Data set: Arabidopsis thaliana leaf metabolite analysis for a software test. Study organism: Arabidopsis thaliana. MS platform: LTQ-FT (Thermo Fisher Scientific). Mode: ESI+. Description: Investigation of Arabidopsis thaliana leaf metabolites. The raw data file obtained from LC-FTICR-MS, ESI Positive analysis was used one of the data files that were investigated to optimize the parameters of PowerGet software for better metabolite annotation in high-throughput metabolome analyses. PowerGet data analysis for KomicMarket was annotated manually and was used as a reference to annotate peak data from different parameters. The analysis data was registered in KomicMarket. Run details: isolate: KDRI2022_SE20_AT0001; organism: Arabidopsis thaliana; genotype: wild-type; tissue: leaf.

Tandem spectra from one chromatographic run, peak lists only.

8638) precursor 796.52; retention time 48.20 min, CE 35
449.22;103
504.63;44
505.32;999
533.25;387

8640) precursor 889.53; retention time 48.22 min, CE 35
481.26;45
565.25;999
805.43;49

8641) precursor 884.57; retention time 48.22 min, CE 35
349.23;49
381.32;57
623.28;999
641.39;158
655.29;852
673.32;110
687.36;277

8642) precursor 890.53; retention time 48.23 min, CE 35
481.17;75
482.23;42
565.25;884
566.25;999
806.45;90

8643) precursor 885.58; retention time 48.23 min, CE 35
275.40;53
356.68;53
381.39;47
495.50;46
505.28;171
533.25;68
593.43;192
621.35;165
623.27;254
624.34;999
625.29;108
642.06;195
655.18;258
656.30;769
674.17;150
687.39;59
688.45;250
827.45;133

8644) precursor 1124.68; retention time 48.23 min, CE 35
995.55;82
1065.69;383
1066.58;999
1105.75;85
1106.65;239

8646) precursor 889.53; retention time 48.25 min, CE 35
481.19;50
565.26;999
805.45;52

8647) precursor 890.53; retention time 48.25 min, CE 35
481.14;58
565.26;999
566.24;600
806.39;47

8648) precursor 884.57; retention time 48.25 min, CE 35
275.17;57
349.24;53
381.25;58
623.27;999
624.41;62
641.14;160
655.35;867
673.28;91
687.29;253
825.41;57

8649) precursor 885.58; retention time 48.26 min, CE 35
381.33;89
505.18;144
533.20;135
549.29;42
593.23;151
609.14;48
621.38;85
623.36;230
624.30;999
625.38;74
641.37;91
642.34;229
655.52;422
656.45;783
674.28;76
687.76;50
688.42;326
825.48;51
826.33;65
827.46;148

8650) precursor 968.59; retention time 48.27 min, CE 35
422.81;114
496.33;174
593.14;204
594.44;83
627.43;91
643.94;117
657.40;676
658.37;569
659.22;267
660.21;126
675.25;172
676.29;117
687.24;114
711.36;189
713.31;784
714.36;999
744.60;185
805.30;128
806.44;129
807.24;95
808.48;185
810.54;84
853.54;116
881.50;183
882.68;89
906.37;99
949.77;112
950.91;160

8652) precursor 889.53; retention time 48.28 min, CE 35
481.13;56
565.28;999
805.41;48

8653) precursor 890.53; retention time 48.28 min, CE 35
481.23;60
565.26;999
566.27;570
806.45;44

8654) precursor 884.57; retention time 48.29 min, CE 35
381.29;63
495.37;41
533.23;46
623.30;999
624.43;84
641.25;140
655.30;848
673.34;70
687.31;214
825.40;95

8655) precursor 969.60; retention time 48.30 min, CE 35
347.18;100
367.39;91
471.08;181
493.25;79
533.40;129
587.30;101
629.50;78
657.78;180
659.45;793
677.30;175
699.06;157
701.42;80
711.10;120
713.25;999
714.15;139
714.75;176
716.69;117
741.23;90
750.20;188
807.43;234
809.61;396
853.69;77
857.55;78
883.48;186
906.57;78
933.66;151
937.50;113
951.60;210

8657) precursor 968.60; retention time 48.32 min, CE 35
550.78;128
593.63;235
657.30;884
658.33;386
659.49;813
660.46;237
675.60;497
676.58;238
704.16;112
711.32;196
712.91;378
713.55;999
714.35;772
740.12;152
741.32;127
795.46;143
805.51;208
807.20;174
808.35;202
839.54;101
849.58;105
852.97;184
854.52;116
881.71;155
883.77;202
905.29;166
949.52;244
950.35;282

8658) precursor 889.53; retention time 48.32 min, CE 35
481.23;52
565.23;999
805.37;42

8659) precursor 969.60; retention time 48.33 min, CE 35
405.27;125
480.97;112
552.13;108
629.44;75
643.74;124
645.34;74
657.26;99
658.34;108
659.40;999
660.22;233
661.48;75
675.18;202
676.36;431
677.18;201
685.37;113
712.57;132
713.42;548
714.32;510
715.40;120
743.17;83
744.28;77
759.60;70
806.86;96
807.65;164
808.60;129
825.58;136
881.54;122
883.49;82

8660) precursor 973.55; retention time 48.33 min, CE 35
519.32;117
533.30;72
681.34;999
695.30;407
811.47;160

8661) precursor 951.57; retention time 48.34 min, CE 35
293.52;133
539.52;211
552.94;118
585.59;165
597.21;618
609.18;167
609.81;113
613.14;188
627.56;333
641.20;851
653.61;156
655.16;138
659.32;999
667.76;303
669.53;232
672.25;400
673.40;165
688.80;121
695.58;131
697.21;122
727.03;124
852.62;134
877.70;143
891.32;662
893.00;149
907.58;161
919.41;414
933.63;328

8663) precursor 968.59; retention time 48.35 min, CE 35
405.21;133
495.17;116
593.41;113
657.36;314
658.45;119
659.38;999
660.26;468
672.43;193
675.40;535
676.35;262
684.44;115
711.34;249
712.25;143
713.21;347
714.40;441
743.36;113
744.50;304
750.29;121
788.49;122
805.64;206
806.60;259
807.40;230
852.99;332
853.62;158
854.56;182
864.61;202
935.22;153
950.17;119

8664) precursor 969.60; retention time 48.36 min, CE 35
552.53;83
582.73;60
627.54;101
644.17;49
657.26;175
659.26;999
660.44;256
675.34;98
676.31;73
677.23;67
685.82;122
687.73;95
690.07;127
712.69;234
713.51;169
714.31;96
741.42;48
743.76;138
788.53;91
790.01;57
807.42;135
808.57;77
809.53;64
813.43;82
909.55;65
932.99;69
950.65;126
951.79;88

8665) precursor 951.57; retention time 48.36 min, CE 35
453.18;161
570.04;180
597.23;539
609.56;153
627.41;399
630.50;153
652.42;179
655.48;151
659.16;999
667.49;138
669.52;331
671.80;166
672.46;325
673.20;163
687.52;347
699.38;135
706.86;197
727.38;166
755.62;169
779.12;266
783.73;184
789.37;150
825.24;209
859.27;405
863.81;167
919.39;974
924.57;130
933.34;142

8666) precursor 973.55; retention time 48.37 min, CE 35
519.24;121
533.32;66
681.31;999
695.28;448
811.47;173

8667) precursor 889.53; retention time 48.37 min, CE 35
481.18;46
565.31;999
805.38;43

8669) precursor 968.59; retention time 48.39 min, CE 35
331.40;97
495.38;208
497.22;107
498.36;123
593.68;105
626.63;118
643.54;99
644.43;135
657.42;157
659.41;999
660.39;345
671.48;443
675.22;720
711.49;442
712.65;156
713.33;386
714.25;345
741.14;100
743.44;398
744.37;231
771.41;143
807.97;114
853.83;225
881.41;140
882.71;127
897.80;167
900.80;107
949.67;120

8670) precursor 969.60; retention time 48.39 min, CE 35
405.12;55
623.50;41
639.36;42
658.27;75
659.36;999
660.43;238
661.37;136
675.33;59
676.30;84
686.70;40
712.43;66
713.27;180
714.35;141
743.65;45
744.44;93
769.98;46
773.56;117
799.63;95
807.64;74
854.70;59
855.54;57

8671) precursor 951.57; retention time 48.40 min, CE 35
487.36;132
511.72;310
585.31;294
597.20;276
598.16;135
599.11;173
609.38;413
612.97;429
623.34;549
638.37;153
641.38;999
655.45;140
659.39;383
669.55;155
672.98;279
687.29;153
709.44;132
727.37;217
755.34;158
789.63;179
807.32;227
821.62;145
825.49;202
835.60;179
863.12;612
915.56;161
919.37;923
933.64;454

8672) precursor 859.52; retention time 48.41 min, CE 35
533.29;999
567.28;597

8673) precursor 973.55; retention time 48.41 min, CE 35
519.29;102
533.26;71
681.25;999
695.30;547
811.34;177

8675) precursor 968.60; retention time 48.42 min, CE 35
450.04;211
488.99;142
497.37;253
549.13;130
657.25;569
658.59;264
659.36;999
660.32;932
661.22;160
675.33;478
676.32;537
711.20;278
712.33;499
713.24;639
714.33;255
743.20;651
744.31;427
772.78;203
805.23;137
806.60;209
807.55;205
854.53;200
863.09;244
864.65;124
882.18;187
949.30;259
950.28;356
951.09;190

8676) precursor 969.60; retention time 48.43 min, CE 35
354.93;49
497.51;54
545.43;47
659.43;999
660.34;186
675.56;50
676.33;54
677.25;49
713.19;507
714.32;62
744.42;85
772.23;93
806.50;45
807.67;162
855.55;68
950.32;43

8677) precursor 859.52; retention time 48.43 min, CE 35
533.27;999
567.29;673

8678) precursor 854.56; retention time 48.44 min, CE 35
349.39;76
356.48;66
461.20;96
515.54;56
523.39;46
533.30;413
534.43;174
561.25;238
562.30;102
572.54;65
589.38;71
592.55;57
625.32;999
642.66;216
643.38;953
657.54;372
674.71;237
675.47;52
698.83;52
742.40;67
787.30;260
804.71;143
805.33;52
808.07;61
816.66;78
827.50;52
835.54;138
836.45;83

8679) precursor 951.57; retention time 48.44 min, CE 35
292.86;244
295.19;281
348.91;219
597.37;400
605.21;328
607.35;295
609.45;864
655.46;305
659.17;715
663.02;388
667.48;253
670.04;231
672.39;999
687.56;231
729.53;183
742.48;215
789.35;415
791.27;359
807.48;384
811.53;243
825.46;334
835.59;326
859.34;444
891.50;181
908.89;184
919.17;715
924.45;170
933.60;356

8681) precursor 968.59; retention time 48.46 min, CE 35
405.27;75
465.05;50
487.10;46
626.76;45
644.42;75
657.35;121
659.28;999
660.30;217
675.28;196
676.48;63
685.35;61
711.20;332
712.51;126
713.31;287
714.31;116
741.27;52
743.45;153
750.71;55
767.75;48
771.56;55
805.31;98
807.46;49
808.44;48
853.56;73
854.82;48
882.01;67
935.12;64
950.44;92

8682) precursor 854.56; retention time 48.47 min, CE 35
349.06;127
533.19;376
534.32;206
561.23;328
562.18;212
563.12;49
593.27;44
625.35;999
627.25;85
642.70;200
643.30;932
645.69;41
657.46;241
674.38;105
675.15;336
691.20;58
787.14;288
804.68;182
818.57;121
826.74;58

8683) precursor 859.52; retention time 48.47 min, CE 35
533.22;999
534.19;44
567.26;698

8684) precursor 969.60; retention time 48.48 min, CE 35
497.36;106
551.15;64
645.66;44
659.31;999
660.41;145
677.54;65
713.34;293
714.30;94
743.56;50
806.78;58
807.47;162
883.64;51
951.58;43

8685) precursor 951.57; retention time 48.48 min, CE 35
349.31;242
441.04;119
533.36;138
597.21;395
627.37;212
631.60;130
641.14;217
659.34;999
660.31;113
663.67;160
673.49;223
686.91;104
697.15;137
709.42;103
735.48;132
779.53;180
789.26;101
797.39;104
807.55;391
808.81;106
825.38;512
875.42;151
891.47;120
897.74;97
919.21;152
923.59;159
932.24;89
933.53;261

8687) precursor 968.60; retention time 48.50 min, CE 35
497.20;105
657.37;158
658.44;82
659.36;999
660.41;148
671.46;65
675.58;144
676.48;130
698.50;115
711.33;307
712.29;91
713.28;396
714.27;144
740.97;94
742.84;81
743.80;62
771.42;185
805.76;103
806.75;213
807.63;111
811.97;70
851.45;76
853.08;154
853.81;193
881.72;92
882.59;107
949.57;109
950.57;250

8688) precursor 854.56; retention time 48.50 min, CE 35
349.30;71
371.32;72
533.30;999
534.13;229
561.32;285
562.20;93
564.99;52
625.22;614
643.19;903
649.01;43
657.12;165
675.03;383
787.31;271
804.74;157
808.78;71
818.98;133
825.63;81
836.59;103

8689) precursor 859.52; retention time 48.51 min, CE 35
533.26;999
567.26;789

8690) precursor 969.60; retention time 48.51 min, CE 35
658.61;63
659.43;999
660.42;74
676.00;45
712.67;100
713.38;352
714.35;73
807.47;177
841.66;42

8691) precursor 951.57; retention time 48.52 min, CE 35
281.15;66
525.97;87
531.40;123
538.39;89
539.56;146
590.57;72
595.40;70
597.34;342
609.28;67
613.46;100
641.15;118
659.42;999
660.38;72
663.32;332
669.40;197
671.84;89
672.73;115
689.46;65
723.48;82
797.84;123
807.61;400
823.66;80
825.55;604
835.44;194
862.40;75
876.38;128
919.55;379
934.08;67

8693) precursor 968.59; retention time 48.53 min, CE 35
487.59;103
592.46;127
593.34;212
601.33;86
643.26;249
657.36;306
658.34;174
659.41;999
660.37;204
675.27;303
676.55;162
685.49;104
687.42;89
711.32;240
713.27;825
714.14;210
743.31;117
744.51;205
772.53;148
805.40;152
806.64;117
853.53;117
854.66;116
864.76;113
881.59;123
906.01;85
944.96;81
950.33;121

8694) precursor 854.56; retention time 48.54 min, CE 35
349.27;41
533.26;999
534.26;235
561.26;795
562.31;217
563.25;47
625.37;239
643.11;165
657.35;124
674.35;78
692.49;68
787.21;53
804.83;67

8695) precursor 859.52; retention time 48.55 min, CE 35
533.20;999
534.16;49
567.35;913

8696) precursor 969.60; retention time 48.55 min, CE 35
497.42;41
551.36;42
659.33;999
660.44;45
713.34;249
807.46;109
951.39;41

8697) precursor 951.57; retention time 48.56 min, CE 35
315.19;90
366.92;61
458.81;72
459.74;54
515.19;78
538.38;91
581.35;56
597.32;226
598.24;69
613.22;53
627.37;106
637.11;52
641.37;222
659.22;999
660.20;68
663.76;238
669.47;57
672.07;96
673.06;150
690.67;49
807.42;518
825.02;93
825.62;184
859.15;121
891.11;142
919.38;216
924.04;83
933.60;77

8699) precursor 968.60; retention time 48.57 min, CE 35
467.29;55
497.41;58
551.31;144
643.26;78
644.48;42
657.17;179
658.51;160
659.33;999
660.27;143
671.10;66
675.40;117
685.23;87
712.40;58
713.26;372
714.34;50
740.69;41
741.56;43
744.47;77
772.62;41
801.50;63
804.39;48
807.05;43
853.47;70
854.52;122
856.82;40
864.47;50
899.62;55
949.96;51
